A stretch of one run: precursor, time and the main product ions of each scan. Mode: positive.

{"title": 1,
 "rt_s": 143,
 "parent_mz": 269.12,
 "mz": [137.1723, 159.1132, 204.9426, 209.1851, 219.2214, 223.1255, 225.0166, 226.2626, 233.0739, 237.1110, 239.8827, 240.7921, 245.7626, 250.1829, 251.1270, 256.9334, 262.9508, 263.7579],
 "abundance": [128, 129, 108, 103, 88, 147, 129, 201, 145, 237, 96, 205, 258, 203, 999, 103, 98, 98]}

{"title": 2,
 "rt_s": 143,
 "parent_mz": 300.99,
 "mz": [158.0126, 175.1064, 211.1814, 224.9702, 229.1219, 240.9239, 257.7322, 259.1879, 265.1595, 269.1476, 271.0006, 272.8611, 277.1932, 282.1143, 283.1736, 289.0763, 291.2556, 292.1802],
 "abundance": [77, 75, 50, 44, 85, 64, 68, 46, 127, 63, 46, 145, 90, 125, 999, 103, 92, 83]}

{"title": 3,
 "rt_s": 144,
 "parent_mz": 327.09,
 "mz": [133.0937, 166.9854, 201.2224, 215.0599, 228.7534, 233.2898, 250.9061, 263.0726, 267.2211, 268.2934, 269.3287, 280.8701, 282.2808, 283.2430, 290.9285, 294.7492, 308.1061, 309.0792],
 "abundance": [158, 283, 225, 180, 232, 293, 689, 168, 298, 282, 170, 307, 227, 215, 233, 228, 261, 999]}

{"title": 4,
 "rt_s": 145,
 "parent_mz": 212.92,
 "mz": [83.0816, 96.9910, 109.1397, 146.8114, 153.1976, 156.9606, 158.8496, 172.9818, 175.1964, 177.0834, 184.0230, 184.8540, 188.8853, 195.2075, 202.2386, 202.9416, 203.9936, 211.2463],
 "abundance": [63, 104, 59, 52, 90, 189, 75, 52, 107, 204, 132, 999, 60, 442, 292, 621, 124, 78]}

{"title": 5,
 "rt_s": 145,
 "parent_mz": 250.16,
 "mz": [87.1141, 89.1235, 136.1576, 144.1166, 176.1139, 204.2239, 207.9049, 213.7849, 218.1876, 218.9340, 222.1969, 227.0000, 232.1053, 233.1976, 235.0108, 238.3004, 242.1971, 244.0898],
 "abundance": [225, 316, 307, 472, 125, 545, 235, 229, 184, 122, 227, 481, 999, 477, 98, 101, 210, 111]}

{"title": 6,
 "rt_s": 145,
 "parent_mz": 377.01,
 "mz": [203.1639, 214.1643, 215.2413, 256.0338, 261.1870, 299.2426, 310.8655, 311.7476, 317.0942, 327.2802, 331.2626, 340.0952, 345.2328, 348.2788, 348.9687, 358.2318, 359.0384, 360.2172],
 "abundance": [149, 129, 170, 249, 142, 94, 120, 96, 143, 104, 120, 135, 343, 206, 122, 999, 705, 113]}

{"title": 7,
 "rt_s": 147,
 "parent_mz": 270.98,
 "mz": [126.9989, 156.9696, 188.1958, 203.0315, 207.1294, 210.2419, 211.2436, 215.1368, 225.0716, 227.0506, 232.7596, 234.1924, 243.1239, 250.8792, 252.1315, 253.1034, 254.0066, 265.3240],
 "abundance": [82, 124, 150, 143, 127, 110, 220, 131, 417, 89, 99, 94, 125, 100, 294, 999, 85, 82]}

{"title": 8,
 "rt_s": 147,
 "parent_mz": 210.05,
 "mz": [113.9567, 121.0574, 134.1645, 138.8371, 139.8360, 149.9864, 164.1683, 167.1131, 168.0741, 174.1268, 182.1515, 187.0062, 192.2147, 198.2375, 200.0348, 204.7746, 205.9385, 208.1296],
 "abundance": [193, 619, 304, 429, 410, 258, 410, 418, 398, 678, 484, 548, 999, 198, 412, 416, 249, 319]}

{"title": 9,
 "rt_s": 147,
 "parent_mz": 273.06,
 "mz": [111.9837, 198.8557, 200.7599, 213.1131, 214.0756, 215.0119, 227.0537, 229.9138, 240.8947, 242.1773, 248.8916, 249.7972, 255.0654, 256.1117, 260.9693, 264.0186, 267.7193, 269.1233],
 "abundance": [185, 74, 68, 197, 69, 140, 251, 82, 92, 84, 241, 999, 606, 106, 205, 196, 74, 69]}

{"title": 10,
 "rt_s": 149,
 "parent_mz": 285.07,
 "mz": [152.1646, 170.9820, 203.1189, 222.8621, 225.1194, 236.7636, 238.2816, 239.1855, 241.9276, 249.1232, 252.9151, 261.1542, 261.8339, 267.1179, 268.0463, 269.1881, 275.9390, 279.2874],
 "abundance": [68, 68, 86, 193, 119, 60, 142, 100, 116, 115, 72, 620, 999, 489, 117, 68, 142, 73]}

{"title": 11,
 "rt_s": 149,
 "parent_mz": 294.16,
 "mz": [146.1427, 150.8912, 214.1723, 216.1061, 221.1124, 223.8600, 253.1487, 258.0502, 258.9335, 261.8787, 266.0759, 269.9687, 271.9088, 276.0760, 277.1188, 281.7253, 287.7396, 291.2061],
 "abundance": [94, 117, 85, 116, 84, 101, 214, 486, 214, 354, 171, 126, 113, 999, 215, 149, 141, 172]}

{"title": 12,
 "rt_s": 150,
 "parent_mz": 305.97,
 "mz": [99.1369, 117.0709, 144.1573, 174.1027, 189.2090, 234.2685, 241.7357, 246.1461, 248.9978, 260.1316, 273.1600, 274.1014, 277.7286, 282.2806, 287.0063, 288.0066, 288.9373, 297.7483],
 "abundance": [297, 263, 104, 41, 40, 67, 211, 84, 69, 668, 40, 60, 126, 78, 223, 999, 189, 37]}

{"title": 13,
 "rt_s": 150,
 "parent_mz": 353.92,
 "mz": [174.1989, 174.8433, 280.9971, 286.8890, 293.8323, 300.6873, 301.3569, 308.1528, 321.2385, 325.1779, 326.1651, 329.8819, 330.8122, 335.1485, 336.0704, 336.9496, 342.0420, 345.1442],
 "abundance": [377, 699, 212, 565, 257, 186, 333, 447, 217, 340, 237, 301, 194, 736, 999, 606, 318, 302]}

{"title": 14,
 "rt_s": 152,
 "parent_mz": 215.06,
 "mz": [99.0469, 130.9539, 137.0427, 139.1296, 141.9615, 157.9335, 158.9506, 169.2105, 172.9728, 174.2168, 179.1730, 183.1210, 186.8994, 189.2309, 193.7685, 197.0659, 200.8296, 209.8172],
 "abundance": [110, 59, 61, 205, 60, 387, 999, 287, 70, 59, 146, 225, 425, 67, 106, 618, 86, 66]}

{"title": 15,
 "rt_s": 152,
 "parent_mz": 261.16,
 "mz": [112.0995, 113.1351, 132.0720, 162.8715, 175.1545, 180.2204, 193.0237, 201.2136, 202.2469, 203.1306, 215.2474, 225.1429, 232.7472, 237.1363, 237.8160, 242.9668, 244.2726, 249.7691],
 "abundance": [468, 499, 999, 168, 145, 143, 160, 187, 202, 378, 251, 158, 814, 225, 209, 695, 565, 190]}

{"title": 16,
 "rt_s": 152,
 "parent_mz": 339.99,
 "mz": [117.0532, 178.0505, 224.1721, 261.1348, 262.3105, 276.2216, 286.1579, 293.2159, 294.2065, 296.1783, 303.2421, 304.2405, 307.1483, 308.3350, 309.1211, 316.6934, 322.0157, 333.7011],
 "abundance": [401, 306, 176, 689, 109, 134, 60, 776, 378, 86, 69, 81, 55, 100, 181, 196, 999, 65]}

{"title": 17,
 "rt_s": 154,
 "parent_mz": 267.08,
 "mz": [137.0665, 185.2255, 195.0456, 203.2216, 207.1374, 211.0738, 213.0258, 222.1711, 225.2767, 231.1167, 234.2754, 238.8752, 243.7889, 247.0729, 249.0921, 250.1645, 256.1997, 257.9709],
 "abundance": [117, 130, 95, 144, 235, 156, 191, 69, 115, 999, 67, 169, 318, 62, 585, 85, 65, 235]}

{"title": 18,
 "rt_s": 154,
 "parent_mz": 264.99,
 "mz": [131.1687, 132.0916, 135.0091, 151.1450, 160.1008, 167.1948, 178.1242, 185.1138, 191.0470, 194.1420, 219.0572, 223.2778, 233.1365, 236.8394, 241.1949, 241.9319, 246.1903, 247.2418],
 "abundance": [122, 118, 215, 144, 658, 196, 266, 122, 199, 289, 253, 131, 136, 332, 164, 648, 266, 999]}

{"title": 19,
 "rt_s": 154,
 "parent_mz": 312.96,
 "mz": [149.0818, 204.1222, 204.7728, 236.9007, 237.8973, 254.2885, 267.1946, 271.1929, 277.2125, 281.1167, 284.1098, 285.1783, 289.1160, 289.7410, 294.1252, 295.0106, 303.2876, 307.3125],
 "abundance": [376, 108, 999, 125, 87, 214, 136, 105, 150, 131, 169, 256, 146, 392, 395, 549, 128, 232]}

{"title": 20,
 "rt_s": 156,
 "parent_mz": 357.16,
 "mz": [156.2009, 198.1641, 212.1573, 223.1572, 224.1443, 225.2580, 242.0594, 254.1425, 268.2203, 286.1553, 293.1192, 297.9883, 328.6893, 339.1056, 342.2467],
 "abundance": [29, 23, 21, 45, 70, 94, 41, 999, 55, 111, 42, 130, 106, 270, 32]}

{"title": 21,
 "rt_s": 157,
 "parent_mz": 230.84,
 "mz": [126.0667, 130.1164, 147.1648, 160.0858, 167.1034, 171.1346, 172.0480, 175.1133, 184.9705, 188.2166, 189.1156, 199.0633, 202.8049, 206.9639, 207.8941, 212.0831, 213.1029, 220.7484],
 "abundance": [267, 344, 116, 247, 920, 105, 239, 144, 227, 145, 163, 283, 999, 364, 119, 347, 502, 618]}

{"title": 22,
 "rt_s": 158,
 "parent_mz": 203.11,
 "mz": [129.1709, 131.0852, 132.8885, 143.1491, 144.0535, 146.9487, 157.0407, 160.8313, 167.0987, 172.9117, 175.0305, 177.8695, 179.7810, 185.0243, 186.0971, 190.9250, 192.0151, 201.0512],
 "abundance": [55, 49, 80, 171, 999, 152, 104, 338, 145, 59, 281, 24, 200, 185, 82, 71, 119, 36]}

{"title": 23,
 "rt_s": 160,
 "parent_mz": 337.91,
 "mz": [219.1402, 225.1465, 242.8603, 266.2831, 270.8796, 292.2065, 294.2181, 295.9574, 301.0340, 301.9382, 303.0142, 305.3209, 307.2728, 314.1690, 319.0934, 320.1937, 329.0164, 336.1497],
 "abundance": [144, 142, 178, 180, 204, 146, 194, 168, 212, 215, 356, 180, 151, 218, 573, 999, 141, 157]}

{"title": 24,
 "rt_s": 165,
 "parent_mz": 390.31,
 "mz": [224.2262, 241.0839, 259.2833, 274.2154, 288.0588, 342.2784, 344.0256, 345.0520, 352.8945, 354.3755, 358.1922, 359.1776, 361.9548, 367.7374, 371.3879, 372.1734, 373.1584, 380.7878],
 "abundance": [170, 127, 69, 106, 162, 110, 151, 222, 107, 199, 361, 73, 109, 110, 260, 999, 190, 69]}

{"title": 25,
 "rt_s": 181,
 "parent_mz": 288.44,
 "mz": [130.0561, 131.1379, 160.1985, 176.8929, 190.2002, 199.1643, 210.9557, 228.0531, 229.0092, 230.0981, 252.1162, 265.9311, 269.0518, 270.1308, 271.1711, 274.1351, 276.1953, 279.0197],
 "abundance": [709, 553, 159, 97, 160, 118, 124, 193, 491, 999, 122, 121, 178, 882, 203, 967, 102, 165]}

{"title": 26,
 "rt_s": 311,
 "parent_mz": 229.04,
 "mz": [103.0594, 117.0835, 119.0861, 134.9452, 142.0781, 143.0990, 151.1393, 155.1730, 159.0504, 173.1933, 182.9705, 184.8581, 187.1701, 201.1939, 206.0923, 210.9747, 215.1026, 217.7520],
 "abundance": [162, 107, 76, 206, 119, 219, 999, 284, 505, 111, 177, 85, 142, 219, 136, 861, 243, 86]}

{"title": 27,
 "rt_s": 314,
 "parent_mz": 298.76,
 "mz": [111.9487, 136.0173, 173.1982, 185.1489, 212.7499, 222.8810, 229.2153, 238.1040, 253.1776, 266.1653, 267.0384, 268.2554, 270.2780, 276.0723, 278.0142, 280.3248, 281.2206, 288.7133],
 "abundance": [413, 109, 272, 475, 125, 322, 183, 132, 237, 272, 160, 174, 192, 433, 127, 999, 909, 198]}

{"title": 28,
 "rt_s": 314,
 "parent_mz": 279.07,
 "mz": [149.1266, 204.1108, 204.8376, 230.9454, 233.1817, 237.1314, 242.8567, 250.8034],
 "abundance": [181, 200, 999, 26, 21, 33, 22, 32]}

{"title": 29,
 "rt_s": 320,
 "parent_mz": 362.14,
 "mz": [119.1172, 121.0046, 123.0740, 149.1567, 157.2042, 173.1783, 185.0676, 203.2138, 213.2549, 221.2005, 231.1636, 249.2052, 255.2083, 262.2564, 266.8428, 333.6989, 334.3340, 344.2030],
 "abundance": [35, 82, 23, 58, 51, 66, 27, 185, 140, 326, 194, 45, 41, 30, 124, 151, 999, 131]}

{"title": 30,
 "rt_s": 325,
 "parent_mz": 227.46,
 "mz": [83.1153, 97.0544, 111.1433, 113.0225, 135.0910, 137.1777, 141.1084, 143.0544, 159.1681, 169.1630, 181.0797, 185.1430, 186.7958, 199.0544, 203.7636, 209.1542, 210.1690, 215.7873],
 "abundance": [46, 88, 56, 90, 238, 51, 50, 60, 53, 49, 167, 175, 53, 81, 68, 999, 80, 62]}

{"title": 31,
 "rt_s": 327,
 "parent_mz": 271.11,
 "mz": [133.0110, 136.9907, 175.2070, 177.1117, 189.1022, 200.8988, 203.2400, 207.0903, 211.2606, 213.1587, 225.2012, 229.1313, 235.1797, 239.0411, 243.1750, 247.1720, 247.7835, 253.1440],
 "abundance": [43, 45, 78, 44, 64, 43, 68, 78, 99, 147, 294, 122, 75, 51, 218, 99, 117, 999]}

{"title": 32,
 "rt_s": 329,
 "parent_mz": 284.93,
 "mz": [130.0552, 172.7978, 195.0574, 222.9948, 226.2809, 229.0069, 231.0589, 239.2241, 242.1739, 244.0716, 248.1904, 255.1047, 257.0399, 261.2681, 261.9450, 266.2053, 267.2241, 268.0280],
 "abundance": [311, 107, 107, 188, 95, 179, 283, 97, 120, 192, 230, 154, 175, 999, 846, 678, 420, 166]}

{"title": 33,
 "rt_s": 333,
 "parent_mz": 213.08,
 "mz": [79.0308, 95.0219, 106.9790, 113.1207, 129.0424, 143.1826, 147.0662, 152.9400, 156.9801, 162.9175, 165.1365, 171.1190, 177.1273, 178.1909, 181.1638, 185.0928, 192.7910, 195.1537],
 "abundance": [56, 37, 46, 77, 25, 49, 84, 48, 68, 56, 39, 92, 188, 31, 96, 286, 25, 999]}

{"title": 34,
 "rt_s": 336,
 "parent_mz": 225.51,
 "mz": [123.0762, 147.0553, 155.0016, 165.2018, 167.1991, 169.0123, 170.1073, 179.1183, 182.1265, 183.2354, 183.9099, 189.0269, 197.0667, 201.1940, 202.0691, 207.0587, 208.0484, 220.8151],
 "abundance": [179, 111, 106, 62, 66, 51, 78, 52, 89, 174, 97, 292, 120, 99, 229, 999, 57, 52]}

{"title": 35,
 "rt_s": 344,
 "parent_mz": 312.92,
 "mz": [149.0394, 198.9713, 216.0852, 220.1848, 228.9084, 235.0175, 237.1505, 241.1863, 242.8018, 253.1730, 266.1181, 269.9454, 287.2296, 294.1212, 294.8203, 296.2773, 301.9467, 303.8685],
 "abundance": [999, 103, 123, 98, 103, 102, 219, 93, 99, 103, 231, 137, 108, 211, 172, 186, 120, 207]}

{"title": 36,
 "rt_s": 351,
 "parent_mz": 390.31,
 "mz": [139.1854, 144.0069, 241.1028, 246.2484, 263.0721, 274.8911, 289.8777, 315.7282, 330.2694, 332.0920, 340.8986, 349.2758, 353.6931, 357.8988, 368.9621, 372.0951, 373.0398, 379.0933],
 "abundance": [75, 150, 406, 271, 283, 187, 305, 428, 165, 91, 95, 249, 99, 162, 125, 999, 503, 72]}

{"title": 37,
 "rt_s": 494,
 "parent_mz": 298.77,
 "mz": [97.1288, 105.9903, 163.0589, 181.1746, 200.0476, 201.1147, 202.8603, 212.1369, 229.0663, 237.0925, 248.1045, 249.0031, 250.8544, 251.9453, 261.1963, 263.0675, 265.9908, 281.1372],
 "abundance": [289, 182, 304, 217, 429, 296, 344, 999, 213, 511, 290, 364, 296, 743, 223, 321, 716, 466]}

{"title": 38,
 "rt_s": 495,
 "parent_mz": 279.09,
 "mz": [149.1507, 152.9326, 163.0901, 166.9180, 199.1694, 202.2477, 204.0343, 207.2604, 214.8657, 223.0400, 232.9673, 235.2158, 242.9838, 250.8288, 255.9339, 258.8498, 261.0600, 273.1072],
 "abundance": [999, 49, 48, 195, 53, 67, 981, 57, 43, 51, 203, 42, 81, 81, 77, 40, 268, 51]}

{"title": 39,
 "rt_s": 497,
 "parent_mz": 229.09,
 "mz": [88.9740, 105.0781, 119.1372, 136.8679, 142.1345, 151.1014, 154.9533, 173.2066, 183.1377, 187.1494, 187.9946, 193.0777, 200.2546, 201.1536, 205.8462, 211.0979, 212.0888, 214.8882],
 "abundance": [72, 80, 62, 70, 81, 999, 113, 172, 98, 184, 128, 87, 115, 222, 397, 363, 80, 86]}

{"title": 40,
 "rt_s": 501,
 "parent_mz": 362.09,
 "mz": [120.9840, 135.0081, 147.0847, 149.0443, 159.1451, 161.0758, 165.1759, 171.0908, 187.1572, 189.1990, 203.1695, 213.1519, 221.1789, 231.1513, 275.7824, 316.3748, 334.2079, 344.2918],
 "abundance": [56, 43, 111, 58, 27, 71, 34, 71, 27, 42, 240, 132, 356, 223, 27, 64, 999, 38]}

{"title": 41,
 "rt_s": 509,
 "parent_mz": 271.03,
 "mz": [121.0175, 158.0435, 161.2061, 168.9305, 203.1281, 205.1228, 207.2212, 211.2192, 213.0952, 223.0498, 225.0564, 228.1528, 229.1727, 233.0228, 239.0731, 247.8017, 253.0465, 254.1939],
 "abundance": [86, 121, 150, 84, 143, 180, 118, 111, 160, 96, 221, 86, 94, 83, 104, 301, 999, 94]}

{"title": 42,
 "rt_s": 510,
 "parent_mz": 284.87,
 "mz": [105.0633, 107.1439, 130.1091, 158.8918, 179.2143, 197.1182, 210.8051, 223.0537, 229.1701, 239.2395, 249.1257, 256.9213, 262.0075, 264.7738, 266.2058, 267.2334, 267.9328, 279.0340],
 "abundance": [138, 148, 205, 147, 131, 163, 183, 684, 147, 280, 229, 314, 757, 141, 999, 926, 174, 189]}

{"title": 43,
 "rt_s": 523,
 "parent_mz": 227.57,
 "mz": [95.1101, 97.0523, 113.1488, 121.1208, 135.1474, 163.0687, 163.9954, 171.1307, 181.0328, 185.2118, 191.0912, 199.1402, 200.1531, 203.8720, 205.0632, 209.1680, 211.8679, 216.2668],
 "abundance": [73, 52, 44, 47, 125, 129, 41, 92, 136, 66, 362, 147, 84, 66, 59, 999, 90, 74]}

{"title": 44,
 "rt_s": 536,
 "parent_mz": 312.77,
 "mz": [148.8933, 151.9129, 183.0178, 207.8148, 222.9714, 229.9161, 237.2734, 239.2939, 266.7887, 271.1448, 272.2336, 276.3149, 279.9989, 283.7740, 294.1143, 295.1505, 306.1674, 306.8942],
 "abundance": [225, 262, 397, 388, 647, 265, 209, 541, 367, 216, 294, 207, 208, 214, 999, 400, 781, 656]}

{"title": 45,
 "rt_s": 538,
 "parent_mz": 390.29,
 "mz": [175.2036, 197.0232, 224.2066, 228.0744, 241.2350, 280.2285, 283.1298, 285.8897, 287.3287, 289.0891, 326.0427, 336.3896, 342.2595, 350.7379, 353.8143, 358.1937, 361.7759, 372.2799],
 "abundance": [234, 288, 675, 113, 79, 92, 152, 215, 93, 231, 260, 141, 280, 91, 260, 999, 238, 774]}

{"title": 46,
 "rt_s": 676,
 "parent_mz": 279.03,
 "mz": [149.1378, 152.9174, 191.1623, 196.2156, 201.1246, 202.2597, 204.2304, 204.9303, 208.1943, 225.1758, 228.9436, 233.0309, 237.2602, 243.2527, 246.9883, 251.2710, 261.0995, 264.3230],
 "abundance": [359, 37, 100, 41, 52, 38, 406, 999, 133, 43, 130, 53, 75, 137, 51, 67, 316, 62]}

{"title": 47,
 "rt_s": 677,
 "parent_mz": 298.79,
 "mz": [162.1049, 169.0428, 177.2219, 197.1409, 213.2481, 214.9162, 228.0809, 236.9509, 239.0834, 252.1548, 263.3188, 266.1402, 267.1182, 270.7703, 274.1155, 280.3179, 281.0018, 282.1097],
 "abundance": [109, 102, 154, 149, 145, 98, 233, 120, 495, 152, 253, 426, 165, 150, 147, 999, 409, 115]}

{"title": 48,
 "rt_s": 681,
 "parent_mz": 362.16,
 "mz": [119.1260, 121.0674, 132.1212, 135.1168, 175.1529, 185.1318, 213.0965, 221.2463, 231.2493, 249.1917, 266.9848, 298.2599, 304.0808, 315.7632, 330.1710, 334.2548, 343.4071, 344.2363],
 "abundance": [75, 125, 241, 144, 84, 50, 237, 524, 239, 131, 170, 102, 98, 47, 44, 999, 114, 426]}

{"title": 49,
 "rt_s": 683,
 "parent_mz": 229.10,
 "mz": [104.9938, 107.9921, 130.1667, 137.1645, 150.9982, 154.8314, 157.1855, 169.0391, 171.0241, 173.1293, 183.2084, 185.1940, 187.1312, 190.8401, 201.2139, 206.1943, 211.1481, 218.2002],
 "abundance": [148, 206, 257, 57, 999, 58, 244, 115, 65, 238, 318, 83, 417, 59, 591, 156, 935, 94]}

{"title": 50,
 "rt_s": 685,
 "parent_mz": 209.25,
 "mz": [83.0405, 97.0725, 107.0295, 109.1502, 125.1362, 131.0855, 139.1220, 149.0396, 152.9275, 174.1738, 181.0782, 186.0216, 186.9343, 191.1117],
 "abundance": [46, 42, 37, 393, 36, 81, 999, 120, 168, 47, 178, 52, 21, 645]}

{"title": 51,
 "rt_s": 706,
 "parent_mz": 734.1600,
 "mz": [291.2713, 426.0128, 443.9415, 587.3388, 588.2492, 605.2826, 716.1967, 717.2899],
 "abundance": [29, 41, 31, 102, 999, 116, 69, 24]}

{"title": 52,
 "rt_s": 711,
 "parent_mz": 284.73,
 "mz": [157.0895, 161.1437, 197.2476, 197.8856, 223.1842, 228.0409, 238.1413, 239.1597, 241.1323, 242.0681, 248.2184, 249.0416, 251.9130, 254.2824, 261.0054, 261.7469, 266.2811, 267.3362],
 "abundance": [95, 125, 85, 103, 223, 97, 107, 254, 128, 97, 195, 94, 120, 160, 157, 297, 999, 333]}

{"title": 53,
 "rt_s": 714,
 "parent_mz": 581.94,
 "mz": [224.1554, 405.2908, 415.0007, 421.0901, 437.6564, 465.0461, 466.2626, 489.3393, 502.5837, 521.2075, 527.0149, 534.3782, 535.3658, 538.4005, 550.1303, 551.1553, 562.9937, 564.1006],
 "abundance": [242, 162, 131, 193, 352, 221, 121, 176, 147, 137, 142, 231, 130, 239, 244, 500, 500, 999]}

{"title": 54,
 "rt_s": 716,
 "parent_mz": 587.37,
 "mz": [275.1822, 277.0430, 278.1523, 333.1121, 335.4175, 489.2793, 490.4088, 495.1805, 496.4658, 517.2467, 518.3601, 551.1749, 568.3272, 569.3273, 570.4528],
 "abundance": [394, 999, 61, 27, 32, 317, 71, 146, 45, 207, 67, 21, 22, 62, 36]}

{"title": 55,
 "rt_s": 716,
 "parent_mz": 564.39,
 "mz": [288.2801, 342.7610, 376.9801, 398.3529, 401.9493, 418.0773, 458.5028, 484.3320, 494.4854, 506.7262, 507.4883, 532.1660, 533.0731, 533.8091, 536.1695, 542.9849, 544.2173, 546.0294],
 "abundance": [249, 160, 153, 180, 264, 216, 286, 174, 161, 161, 136, 258, 665, 289, 517, 459, 172, 999]}

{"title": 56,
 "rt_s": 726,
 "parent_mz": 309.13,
 "mz": [199.0975, 211.1073, 235.1329, 245.2664, 247.2675, 255.2479, 261.1633, 263.1434, 265.2575, 273.2264, 291.1308],
 "abundance": [25, 22, 26, 21, 26, 33, 56, 24, 21, 364, 999]}

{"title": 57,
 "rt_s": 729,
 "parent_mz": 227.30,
 "mz": [86.0187, 94.9864, 112.1080, 113.1448, 121.1288, 139.9841, 145.1113, 167.1557, 169.1293, 181.0178, 184.9204, 185.9501, 191.1663, 191.8914, 196.9961, 206.9184, 209.1170, 212.1457],
 "abundance": [41, 63, 38, 35, 30, 165, 31, 35, 50, 90, 81, 44, 309, 90, 31, 36, 999, 48]}

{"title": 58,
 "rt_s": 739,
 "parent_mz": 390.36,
 "mz": [228.1082, 257.2561, 258.9904, 274.1760, 277.3294, 285.2822, 289.3567, 302.9811, 321.3492, 333.3495, 343.0312, 344.1583, 359.2373, 368.1139, 369.1840, 372.0918, 373.3687, 376.0826],
 "abundance": [121, 111, 91, 87, 111, 101, 88, 64, 55, 114, 64, 94, 103, 131, 57, 999, 160, 66]}

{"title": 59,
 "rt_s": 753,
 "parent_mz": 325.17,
 "mz": [159.1720, 181.0905, 213.0016, 225.2443, 252.8143, 255.1047, 266.1201, 271.1323, 272.2162, 273.3188, 279.2090, 289.0040, 290.2094, 292.8674, 296.9567, 307.1063, 308.0469, 308.7106],
 "abundance": [32, 30, 26, 28, 28, 109, 33, 113, 152, 202, 41, 234, 710, 28, 30, 999, 272, 29]}

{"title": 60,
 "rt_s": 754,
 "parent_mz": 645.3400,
 "mz": [528.2595, 571.2866, 572.3401, 573.3000, 584.6871, 585.4370, 599.2659, 600.5156, 601.3648, 602.4872, 613.1949, 627.3389],
 "abundance": [29, 297, 336, 72, 27, 76, 307, 120, 999, 257, 35, 59]}

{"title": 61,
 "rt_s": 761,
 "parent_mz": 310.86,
 "mz": [131.1412, 167.2063, 207.2027, 226.0682, 234.2318, 235.1696, 250.2386, 251.2442, 264.2903, 265.9847, 267.1578, 274.1097, 275.1219, 279.1448, 287.1713, 292.2625, 293.2519, 302.3630],
 "abundance": [108, 87, 115, 184, 101, 168, 999, 450, 209, 139, 120, 530, 414, 303, 87, 879, 714, 116]}

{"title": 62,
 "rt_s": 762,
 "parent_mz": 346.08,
 "mz": [150.9220, 172.8135, 203.0108, 273.0928, 275.3132, 276.1562, 279.7643, 284.3324, 286.6997, 293.2823, 299.2840, 302.1603, 312.1961, 317.8316, 322.3179, 327.0323, 328.2798, 331.8600],
 "abundance": [121, 158, 89, 219, 96, 86, 238, 171, 117, 205, 247, 431, 89, 134, 125, 380, 999, 126]}

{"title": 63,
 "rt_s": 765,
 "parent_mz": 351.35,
 "mz": [147.1268, 167.0577, 195.1185, 226.7537, 235.1427, 253.2602, 262.9466, 281.2238, 291.0392, 293.3571, 298.9565, 315.1774, 323.0837, 327.1050, 330.8486, 332.0454, 333.1219, 333.8759],
 "abundance": [34, 25, 61, 27, 223, 110, 28, 297, 33, 53, 34, 127, 44, 24, 24, 99, 999, 24]}

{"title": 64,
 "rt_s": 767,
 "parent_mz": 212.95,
 "mz": [95.0905, 121.0423, 151.1617, 152.9866, 156.2052, 157.0539, 163.1814, 167.1056, 170.1676, 172.1774, 175.1054, 177.1993, 180.9386, 183.8858, 185.2155, 195.0988, 195.9376, 198.1196],
 "abundance": [30, 83, 79, 77, 52, 260, 26, 44, 69, 36, 39, 113, 47, 111, 351, 999, 42, 202]}

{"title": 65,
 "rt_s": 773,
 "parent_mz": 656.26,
 "mz": [338.2247, 493.2786, 517.5930, 544.0302, 560.1749, 563.3787, 583.4224, 584.1136, 594.0568, 611.4409, 613.5987, 619.1698, 620.2285, 623.9465, 628.4048, 637.2351, 638.2094, 646.9463],
 "abundance": [167, 183, 151, 333, 241, 253, 369, 204, 165, 999, 150, 470, 174, 264, 209, 529, 403, 149]}

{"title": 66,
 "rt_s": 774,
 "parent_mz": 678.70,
 "mz": [332.7769, 351.0694, 352.0357, 367.7560, 387.1642, 391.7103, 536.2845, 555.3680, 562.7650, 579.2412, 614.3586, 628.0454, 635.1308, 646.1122, 647.1207, 649.9477, 660.2965, 661.0787],
 "abundance": [151, 999, 380, 204, 363, 166, 429, 180, 294, 220, 446, 498, 181, 573, 483, 173, 925, 312]}

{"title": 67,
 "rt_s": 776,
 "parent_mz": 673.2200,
 "mz": [484.1180, 528.2279, 568.3393, 569.1909, 585.2466, 596.3652, 599.3301, 600.3707, 601.0812, 612.4698, 613.4105, 614.3977, 627.3727, 628.5728, 629.3436, 630.3408, 640.6237, 655.1349],
 "abundance": [25, 24, 27, 75, 27, 26, 255, 171, 29, 63, 169, 52, 245, 174, 999, 178, 33, 85]}

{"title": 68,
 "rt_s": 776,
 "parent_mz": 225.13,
 "mz": [99.0533, 109.1389, 126.0940, 136.9335, 143.1067, 147.0895, 155.0551, 165.1429, 167.1582, 169.9134, 179.1293, 181.0024, 182.9736, 188.9565, 197.0510, 201.8440, 207.0914, 210.0790],
 "abundance": [76, 77, 83, 112, 99, 115, 47, 77, 104, 52, 84, 94, 112, 225, 85, 96, 999, 156]}

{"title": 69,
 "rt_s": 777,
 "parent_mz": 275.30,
 "mz": [91.0745, 105.1296, 131.1471, 133.0213, 145.0573, 147.1743, 157.1037, 159.0736, 161.1480, 171.1815, 173.2071, 183.1830, 197.1428, 215.0206, 229.1473, 247.2284, 257.1580, 258.0916],
 "abundance": [107, 186, 110, 328, 326, 341, 107, 371, 278, 113, 375, 125, 171, 103, 180, 152, 999, 213]}

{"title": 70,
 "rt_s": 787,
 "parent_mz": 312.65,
 "mz": [159.1524, 182.8581, 238.8395, 241.2191, 242.2949, 259.1058, 266.2407, 267.0085, 274.3269, 276.1335, 276.9592, 283.8978, 290.2993, 294.2034, 295.1936, 297.2737, 302.9727, 305.2520],
 "abundance": [89, 100, 159, 110, 118, 98, 81, 109, 188, 112, 135, 160, 125, 999, 332, 138, 130, 158]}

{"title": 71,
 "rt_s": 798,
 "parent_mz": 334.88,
 "mz": [119.0423, 201.1716, 201.9567, 217.2513, 218.0671, 219.8641, 233.2341, 239.1596, 245.2370, 247.2411, 254.2899, 263.0191, 274.1350, 277.2820, 278.0927, 299.2809, 316.1159, 317.2515],
 "abundance": [101, 114, 73, 98, 74, 78, 91, 118, 116, 73, 109, 121, 85, 89, 97, 247, 783, 999]}

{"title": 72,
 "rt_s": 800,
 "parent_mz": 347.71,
 "mz": [177.0094, 233.1737, 249.0999, 259.2273, 271.3096, 276.0490, 286.8394, 289.2245, 291.0266, 302.3191, 311.2049, 312.2259, 315.3345, 320.1077, 326.1293, 329.1123, 330.2034, 331.1462],
 "abundance": [59, 70, 168, 115, 92, 113, 80, 62, 162, 85, 255, 113, 106, 65, 193, 999, 276, 138]}

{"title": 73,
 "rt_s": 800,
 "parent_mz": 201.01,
 "mz": [93.1020, 95.0999, 108.0807, 113.1295, 131.1089, 140.1048, 144.1825, 155.0399, 156.8536, 159.1420, 160.1098, 165.1111, 170.8911, 171.8987, 177.8560, 182.9803, 183.8752, 186.0277],
 "abundance": [24, 82, 270, 36, 99, 60, 40, 44, 32, 504, 28, 70, 29, 33, 179, 999, 20, 33]}

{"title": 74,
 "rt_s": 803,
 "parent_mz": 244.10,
 "mz": [131.0959, 144.8628, 161.2111, 162.1769, 185.0358, 200.2047, 201.1844, 209.9240, 215.0086, 215.9698, 220.9001, 226.0649, 234.8766],
 "abundance": [104, 35, 242, 66, 238, 192, 371, 467, 759, 328, 491, 999, 114]}

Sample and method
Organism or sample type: Okeania lorea
Mass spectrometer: LTQ Advantage Max spectrometer
Study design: Cyanobacterial samples identified as Okeania lorea were analysed by LC-MS/MS for GNPS molecular networking.
Method: LTQ Advantage Max
Project: Cyanobacteria, Okeania lorea
